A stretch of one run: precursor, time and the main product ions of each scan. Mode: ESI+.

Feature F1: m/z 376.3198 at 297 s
strong (>30%): 376.3189
medium (5-30%): 97.0986 147.1198 162.9014 183.1799 206.9170 295.9148 308.9165 313.2885 313.3158 315.2677 333.9062 343.2385 354.1773 357.2816

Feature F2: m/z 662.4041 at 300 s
strong (>30%): 414.2996
medium (5-30%): 124.1187 156.0679 206.9711 210.0743 213.1453 213.1620 222.8928 229.1564 237.1167 238.1422 247.1593 251.0563 304.1908 309.1305 331.2210 339.2646 340.2774 370.0643 386.7345 413.9642 415.2929 434.1038 469.2917 517.2674 545.3124 614.3025 647.3701

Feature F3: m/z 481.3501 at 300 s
strong (>30%): 481.3480
medium (5-30%): 137.1306 147.1215 319.2523 339.2569 405.3455 416.7440 445.3280 448.3992 457.1931 467.3745 479.3386 479.3730
weak (<5%): 80.9490 151.1444 167.1158 189.1677 253.0325 265.1115 294.2060 299.2510 307.2354 331.2572 337.2722 347.1919 357.2820 395.3302 429.3439

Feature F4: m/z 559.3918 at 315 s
strong (>30%): 557.3817 559.3960
medium (5-30%): 119.0942 172.9899 177.1226 245.2220 249.0392 268.9857 304.2607 337.2378 361.2361 362.2288 367.2731 373.2003 412.1784 432.3134 445.3980 459.3131 509.7220 513.4027 523.2391 529.4133 536.4157 537.3661 544.4059 556.4662 556.5316 557.7910

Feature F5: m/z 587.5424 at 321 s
strong (>30%): 587.5486
medium (5-30%): 300.1404 445.3431 585.4119
weak (<5%): 112.1157 134.0078 179.1413 198.0290 203.0537 205.1530 214.0393 249.1668 267.9438 328.3239 339.1938 342.3174 375.3018 415.3649 527.2709 545.2451 545.3185 546.2845 547.5295 548.1990 549.3208 550.4376 558.3796 584.2547

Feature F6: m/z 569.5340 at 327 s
strong (>30%): 569.5340
medium (5-30%): 175.0980 251.1972 282.2931 283.2704 284.2889 285.2199 300.3095 301.2088 309.1357 310.3141 311.3034 317.2458 327.3452 373.3172 375.3647 407.3069 509.7527 511.3673 536.3234 543.3164 549.3812 549.4564 552.5359 566.4504 566.5776 567.4376 567.5889

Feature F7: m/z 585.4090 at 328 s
strong (>30%): 361.2313 583.3951 585.4100
medium (5-30%): 115.0504 122.1046 143.0717 173.0828 250.1595 279.0471 295.1727 299.1382 327.2246 337.2414 338.9996 362.2376 390.3788 417.2564 419.1822 449.4139 479.2704 520.3188 520.9850 536.3510 543.2582 549.4455 551.9066 567.4370 583.3542

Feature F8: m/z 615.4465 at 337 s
strong (>30%): 136.0562 139.1154 198.8566 245.2162 246.9147 253.2491 269.2451 279.2297 296.2231 299.2561 335.2215 337.2284 339.2544 384.7761 417.0376 445.3650 473.3769 482.1289 493.4642 497.1529 501.4562 526.9368 557.0798 577.3185 584.7003 598.4191 608.2841 613.4403

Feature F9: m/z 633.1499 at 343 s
strong (>30%): 633.1508
medium (5-30%): 223.0601 355.0697 356.0655 373.1019
weak (<5%): 224.0708 227.0385 266.9975 268.9833 290.0856 317.2310 322.9669 351.2056 359.0291 359.0547 371.0980 375.0893 376.1894 429.1002 431.0970 449.1033 467.0204 553.7429 571.0072 598.3911 630.2382 631.4080 631.4594

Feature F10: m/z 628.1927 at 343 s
strong (>30%): 223.0653 355.0699 371.1028
medium (5-30%): 82.9443 121.0122 207.0359 224.0684 225.0397 266.9984 268.9753 281.0543 297.0881 298.0893 299.0645 300.0701 331.1020 356.0695 357.0692 360.0329 372.1016 429.1184 430.0862 431.1058 445.1230 446.1153 487.3730 624.7374 625.3290

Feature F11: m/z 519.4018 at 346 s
strong (>30%): 239.1603 519.4022
medium (5-30%): 199.0234 239.1127 240.1699 241.1629 247.1729 248.1717 257.1706 266.1804 293.2116 303.2292 321.2318 377.2747 388.3767 391.2505 391.3600 437.1129 503.4107 517.3873
weak (<5%): 181.1234 237.1412 240.1395 255.1768 267.1897 298.3485 389.3383 516.4020

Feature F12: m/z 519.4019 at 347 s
strong (>30%): 239.1620 519.4023
medium (5-30%): 240.1658 247.1603 303.2321 377.2670 517.3847
weak (<5%): 123.0436 193.1923 223.1088 223.2340 241.1687 251.1033 265.1930 298.3450 304.2360 314.2947 378.2872 391.3591 401.3296 407.3201 451.0783 459.3619 470.5483 497.1696 500.5475 505.4404 517.8208

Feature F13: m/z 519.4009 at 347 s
strong (>30%): 239.1613 519.3986
medium (5-30%): 168.9570 217.1959 240.1632 241.1676 293.1983 303.2313 377.2671 391.3530 505.4395 517.3811
weak (<5%): 136.0039 191.1032 197.0632 204.1353 263.2349 267.2347 304.2423 322.9536 349.3091 377.3415 421.3294 449.3427 469.4028 501.3797 516.1643 517.3305

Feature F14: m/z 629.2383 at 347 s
strong (>30%): 331.1030 629.2338
medium (5-30%): 155.0173 178.9997 185.1190 217.0550 221.0620 223.0661 282.0770 327.3337 332.1074 332.3674 343.1035 344.1132 355.0729 371.0894 374.3003 391.3024 539.3729 626.3358 626.5818 627.1127
weak (<5%): 169.0109 246.9707 258.9593 285.8202 344.8894 592.2259

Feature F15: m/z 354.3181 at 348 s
strong (>30%): 331.3026 354.3154
medium (5-30%): 75.0254 79.0178 95.0147 97.0977 101.0726 107.0509 113.0323 113.0754 117.0737 136.0849 147.0825 214.1669 230.1408 251.2756 253.2310 257.2326 258.8519 261.2260 295.2833 310.3137 313.2894 314.2910 331.2589 332.3026 352.2748
weak (<5%): 130.0731

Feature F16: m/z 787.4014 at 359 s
strong (>30%): 619.4882 620.5012
medium (5-30%): 157.0326 264.0446 269.0047 315.1870 339.2669 343.2194 400.7035 438.1918 450.2389 451.6772 452.6648 487.0768 549.7003 577.7784 605.7797 613.4137 615.4554 617.4230 617.4660 619.4237 620.3463 621.4883 641.4886 662.4335 663.4571 712.5199

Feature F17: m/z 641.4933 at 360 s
strong (>30%): 89.0576 153.0044 162.9393 189.0034 239.1187 242.8435 275.0830 283.2661 297.9121 303.9051 311.1953 327.1175 333.4142 337.7816 344.2248 346.1553 361.2373 386.7365 439.1960 455.3482 455.7007 469.9331 472.0062 477.8886 535.7375 601.4641 609.5250 639.8720

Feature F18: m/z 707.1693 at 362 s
strong (>30%): 707.1703
medium (5-30%): 297.0783 361.0247 372.1054 403.0379
weak (<5%): 115.0711 142.8996 149.0417 193.1978 223.0533 226.0367 262.1457 268.0001 301.0510 344.7997 355.0632 356.0608 361.2312 371.0983 387.8137 416.9749 483.0666 493.3201 663.3092 703.5438 704.2366 704.4743 704.9771

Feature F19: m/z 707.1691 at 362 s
strong (>30%): 707.1689
medium (5-30%): 225.0709 355.0643 357.0652
weak (<5%): 207.0024 224.0621 268.9966 284.8080 297.0977 313.8247 340.3569 356.0683 372.1123 373.0991 430.0845 431.0886 445.1162 446.1220 447.1217 448.1121 449.1337 473.1592 487.7101 524.3786 585.3123 612.7238 661.8664 705.5674

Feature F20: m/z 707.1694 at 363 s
strong (>30%): 707.1707
medium (5-30%): 373.1006
weak (<5%): 164.9724 222.9891 223.0622 240.0965 297.0753 299.0831 301.0647 302.0643 342.1991 352.1527 352.7991 357.0717 358.0677 371.0969 372.0982 374.0854 375.7816 425.2720 431.0974 433.0845 446.1182 447.1307 448.1200 450.1142 559.5084 581.4494

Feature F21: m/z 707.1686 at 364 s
strong (>30%): 707.1690
medium (5-30%): 447.1219
weak (<5%): 210.1572 254.8329 283.0398 283.0946 299.0919 301.0457 301.0869 357.0650 358.0783 371.0958 373.0917 390.8723 391.1021 399.4067 401.1586 429.1073 431.0804 432.0899 434.1051 473.2961 517.6262 550.5328 604.6013 650.6161 695.9115 705.5184

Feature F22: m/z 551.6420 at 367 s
strong (>30%): 87.0419 186.9406 200.8552 212.2410 220.8708 222.8032 269.2639 273.9734 282.2806 284.8164 284.8558 295.2729 298.2681 298.3444 299.3104 328.9930 342.0142 343.1349 381.3045 469.3243 490.2393 502.4661 504.4511 536.5204 549.3288
medium (5-30%): 519.4491 549.4236

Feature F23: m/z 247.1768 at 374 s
strong (>30%): 124.0861
medium (5-30%): 80.9461 125.0854 148.0858
weak (<5%): 141.9886 206.1455 242.8683

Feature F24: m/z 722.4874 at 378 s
strong (>30%): 685.4351
medium (5-30%): 551.3256 607.3822 663.4586 664.4559 686.4404
weak (<5%): 439.2080 495.2640 552.3328 608.4003 685.3304

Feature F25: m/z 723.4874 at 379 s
strong (>30%): 685.4383 686.4397
medium (5-30%): 551.3309 607.3888 663.4553 664.4523
weak (<5%): 439.2002 552.3355 608.3963 687.4335

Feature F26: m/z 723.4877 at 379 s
strong (>30%): 685.4350 686.4382
medium (5-30%): 551.3296 607.3952 663.4607
weak (<5%): 495.2635 552.3264 608.3923 664.4543 665.4739 687.4446

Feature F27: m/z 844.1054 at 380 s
strong (>30%): 844.0941
medium (5-30%): 163.0516 233.2047 236.0991 249.1963 256.8201 284.8194 288.8308 322.1800 323.1180 366.0122 377.0682 509.2146 509.4012 513.7324 559.5223 574.7241 657.4148 664.3947 669.1081 683.4697 684.5795 685.4298 687.4417 688.6281 804.3732 840.5237 840.9606

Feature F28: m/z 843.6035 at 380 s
strong (>30%): 843.5966
medium (5-30%): 83.0852 174.1562 227.2073 290.8342 353.2674 393.3097 463.2234 483.6800 489.1476 497.3955 513.2017 521.5978 522.6559 524.7119 557.0510 577.5605 661.4947 674.6983 683.6445 685.4296 702.9985 714.9351 737.4768 753.9710 800.6965 841.3829 841.6096

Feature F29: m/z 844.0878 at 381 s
strong (>30%): 844.0915
medium (5-30%): 174.1533 184.8873 217.0153 242.8571 267.8362 271.1147 301.2187 325.0228 381.3053 397.0477 401.1779 465.3716 467.1978 503.1975 506.6738 592.4966 593.4213 641.6660 643.0850 652.1100 675.6133 686.6212 750.5968 752.2803 805.4256 841.1260 842.5120

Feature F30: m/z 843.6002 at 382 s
strong (>30%): 843.5920
medium (5-30%): 202.8782 256.8147 268.8173 272.1974 294.7955 301.8330 303.0788 358.7432 358.8262 404.7578 438.7257 467.3724 478.6800 490.3321 528.9879 546.6195 580.2503 618.6083 675.7078 680.9976 760.3672 765.3625 781.1700 782.1745 811.4814 815.9231 841.6017

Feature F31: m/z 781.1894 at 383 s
strong (>30%): 781.1846
medium (5-30%): 116.0754 219.0665 266.9940 297.0813 299.0568 342.7462 357.0733 358.0716 371.1053 372.0994 373.0432 420.8888 446.1270 452.7296 475.7749 505.1146 710.2578
weak (<5%): 117.0638 223.0617 225.0405 302.2400 496.8385 568.0685 635.3051 646.6230 721.3802 737.5010

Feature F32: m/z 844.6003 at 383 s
strong (>30%): 101.0721 188.0935 196.8648 290.2061 449.8463 719.3870 782.1876 783.1365 783.5238 805.3549 823.8276 844.6056
medium (5-30%): 180.0919 208.8924 307.7030 370.2376 447.2270 513.2354 529.3098 565.0922 568.5045 632.7231 664.9980 673.9618 676.8727 681.1766 767.5343 842.2440

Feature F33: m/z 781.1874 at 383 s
strong (>30%): 781.1852
medium (5-30%): 356.0718 357.0621 361.0252 371.1082 372.0980 431.0977 446.1218
weak (<5%): 162.9056 207.0322 223.0703 224.0629 281.0520 285.0178 298.0786 299.0681 300.0675 355.0710 371.3759 373.1057 432.9481 447.1123 505.0989 506.1115 559.5294 568.6440 578.8410 778.2341

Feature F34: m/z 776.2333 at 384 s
strong (>30%): 223.0643 282.0538 299.0656 341.0155 355.0680 356.0600 357.0763 358.0660 359.0312 371.1006 372.0998 373.1000 429.0909 431.0835
medium (5-30%): 212.0996 221.0874 249.9832 281.0515 285.0124 286.0062 297.0758 324.9736 445.1297 446.1279 504.1319 532.8774 649.5665 774.5116

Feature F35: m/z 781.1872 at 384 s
strong (>30%): 781.1918
medium (5-30%): 116.1092 297.0784 355.0709 356.0653 371.1073 372.1000 373.1024 432.0963
weak (<5%): 225.0531 265.8425 281.0550 285.0160 299.0714 300.0688 301.0554 342.0218 357.0599 358.0677 359.0311 360.0189 445.1097 446.1310 447.1136 503.1143 504.0945 578.1280 689.9000

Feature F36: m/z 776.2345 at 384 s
strong (>30%): 281.0516 299.0589 355.0674 356.0769 371.1031 372.1021 445.1201
medium (5-30%): 167.0532 207.0324 223.0670 224.0633 225.0659 285.0090 295.0962 297.0795 335.9217 341.0102 357.0534 359.0245 360.0322 429.0840 430.0867 431.0916 444.7424 446.1153 447.1089 503.1083 625.4764

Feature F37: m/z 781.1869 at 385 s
strong (>30%): 781.1875
medium (5-30%): 299.0707 344.7669 357.0617 372.1069 373.0696 663.4388
weak (<5%): 123.0908 179.0841 223.0608 223.0757 266.9911 281.8420 325.8498 335.0990 355.0665 356.0674 361.0335 371.0973 449.7280 505.1040 531.5306 561.7267 577.9186 601.6953 607.3685 665.3206 746.3310

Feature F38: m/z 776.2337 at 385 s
strong (>30%): 223.0598 285.0132 355.0700 356.0700 357.0719 359.0322 371.1013 372.1037 429.0895 430.0819 445.1167 446.1100 447.1075 504.1014
medium (5-30%): 177.0257 179.9979 238.1571 266.9959 280.8083 281.0490 297.0776 298.0967 299.0609 329.3583 358.9927 374.0887 375.7342 519.1412

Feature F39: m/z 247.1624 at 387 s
strong (>30%): 124.0866
medium (5-30%): 80.9474 116.9751 125.0751 125.0894 132.9929 148.0876 194.8580
weak (<5%): 124.0446 162.9064 230.1439

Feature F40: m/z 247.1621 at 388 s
strong (>30%): 124.0869
medium (5-30%): 135.9698 206.1382
weak (<5%): 187.1213 190.1109 235.9012 237.8962

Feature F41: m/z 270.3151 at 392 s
strong (>30%): 270.3115
medium (5-30%): 80.9495 125.0191

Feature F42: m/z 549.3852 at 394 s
strong (>30%): 80.9468 131.0801 132.9829 165.0137 204.9994 226.9876 293.0394 298.3517 307.1154 309.1668 312.3159 342.7767 345.0858 362.9328 392.8021 433.1212 468.9655 473.0041 487.8460 546.3449 546.4113 547.4280 547.4711 549.3809
medium (5-30%): 193.1051

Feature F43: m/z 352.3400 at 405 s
strong (>30%): 329.3246 330.3290 352.3437
medium (5-30%): 75.0248 76.0263 88.0618 90.9784 91.0567 99.0619 100.0632 105.0737 111.1130 113.0734 119.0937 125.0253 129.1058 139.0870 143.1219 167.1785 193.1928 203.1871 223.1131 237.1140 260.8641 347.3317
weak (<5%): 179.1759 217.2008 226.9512

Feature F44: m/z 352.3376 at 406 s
strong (>30%): 329.3237 352.3401
medium (5-30%): 75.0246 80.9489 87.0614 93.0042 98.1063 99.0627 105.0731 111.1237 117.0708 119.0909 127.0945 147.1187 147.9944 158.9623 158.9860 161.1339 173.1602 217.1998 218.9121 221.1897 270.8415 273.2594 302.2915 311.3083 330.3225 332.3188

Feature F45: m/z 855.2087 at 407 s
strong (>30%): 855.2072
medium (5-30%): 149.0463 173.1532 221.8688 224.9912 225.0447 274.9853 287.0132 355.0787 356.0578 359.0230 371.0999 372.1101 373.0919 385.1772 400.9934 409.1961 415.7112 431.1030 445.1162 447.1262 458.6906 472.7663 476.2453 569.2819 579.1299 598.7303 852.2572

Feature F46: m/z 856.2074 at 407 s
strong (>30%): 856.2054
medium (5-30%): 299.0621 300.0526 355.0590 356.0686 356.4373 357.0607 361.0513 371.1013 372.1013 373.1043 374.1092 375.0895 445.1157 506.1173 703.2072 853.2628
weak (<5%): 223.1792 286.0062 301.0506 341.0302 431.0781 447.2155 481.0419 499.1714 564.5631 584.6134 814.2792

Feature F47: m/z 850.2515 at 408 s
strong (>30%): 299.0617 355.0697 356.0758 371.0990 429.0924
medium (5-30%): 149.0432 223.0628 225.0425 225.0683 266.9972 281.0542 282.0475 285.0089 297.0761 341.0211 357.0777 359.0292 360.0296 372.1025 400.7356 410.7417 418.1740 430.0851 445.1213 446.1180 519.1431 816.2180 850.2575

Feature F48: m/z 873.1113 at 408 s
strong (>30%): 873.1061
medium (5-30%): 123.0264 184.8855 194.1573 205.9184 263.0693 267.0251 274.9552 290.7639 363.9046 370.7437 374.7365 411.9977 418.9731 424.8145 493.6951 541.1234 580.4047 586.9166 588.7098 620.0167 621.1937 695.1292 697.4072 708.9031 816.7370 869.1648 871.5065

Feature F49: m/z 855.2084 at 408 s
strong (>30%): 855.2069
medium (5-30%): 147.0610 239.0998 355.0741 356.0657 357.0708 358.0627 359.0603 371.1074 372.1024 373.1099 430.0901 431.0893 447.1183 519.1314 852.2575
weak (<5%): 208.0304 222.9720 223.0593 225.0564 297.0792 356.0058 358.9822 372.0409 673.0367 734.8680 817.2435 841.6010

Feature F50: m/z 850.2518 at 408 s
strong (>30%): 223.0597 225.0607 299.0590 341.0193 355.0682 356.0718 371.0954 372.0971 447.1161
medium (5-30%): 240.0911 266.9984 281.0517 298.0871 299.0142 301.0567 342.0376 357.0646 373.0906 374.1066 375.8959 382.7796 429.0834 430.0905 445.1240 445.2227 446.1178 448.1190 470.6969

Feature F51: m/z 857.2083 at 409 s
strong (>30%): 855.2080 857.2021
medium (5-30%): 180.8755 229.0135 362.7769 372.1029 372.7592 374.1066 429.0846 431.0927 432.8324 491.0331 513.1248 668.6039 725.1246 775.0073
weak (<5%): 190.9005 208.9059 284.7934 353.2595 358.0667 381.8645 408.8271 420.8121 495.1009 516.7827 659.0296 756.8768

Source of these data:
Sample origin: Homo sapiens
Instrument: maXis
Preparation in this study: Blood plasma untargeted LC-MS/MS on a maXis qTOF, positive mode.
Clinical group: after antibiotics
Treatment: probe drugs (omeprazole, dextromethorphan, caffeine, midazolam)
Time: 360 min after dosing
Method: LC-MS/MS positive mode maXis
Material: blood plasma
Data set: INN - Drug Metabolism Blood
